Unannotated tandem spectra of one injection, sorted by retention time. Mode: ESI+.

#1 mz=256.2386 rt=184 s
- 74.0968 <999>
- 75.1001 <45>
- 84.0810 <103>
- 146.0602 <27>

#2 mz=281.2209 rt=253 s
- 57.0704 <24>
- 58.9052 <21>
- 62.0206 <21>
- 82.9451 <41>
- 84.9601 <32>
- 90.9767 <43>
- 111.9349 <26>
- 118.8342 <26>
- 118.8477 <23>
- 123.1173 <38>
- 155.1489 <25>
- 168.8017 <29>
- 225.1029 <66>
- 239.1183 <56>
- 281.2206 <999>

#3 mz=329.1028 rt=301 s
- 67.0547 <85>
- 69.0703 <41>
- 81.0702 <66>
- 88.0759 <40>
- 90.9768 <61>
- 93.0701 <47>
- 95.0859 <83>
- 109.1012 <48>
- 113.0962 <41>
- 121.1014 <51>
- 137.0602 <69>
- 147.1172 <69>
- 148.0521 <96>
- 277.2170 <53>
- 293.2117 <57>
- 295.2273 <80>
- 314.0787 <50>
- 329.1028 <999>

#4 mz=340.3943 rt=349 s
- 57.0705 <90>
- 58.0657 <196>
- 60.0450 <56>
- 76.0760 <66>
- 83.0860 <55>
- 90.9768 <199>
- 111.9661 <52>
- 311.2942 <99>
- 340.3943 <999>

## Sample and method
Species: Mus musculus
Mass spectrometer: Q Exactive
Sample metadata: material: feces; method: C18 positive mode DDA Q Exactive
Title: Maternal Infant Mouse Antibiotics
MassIVE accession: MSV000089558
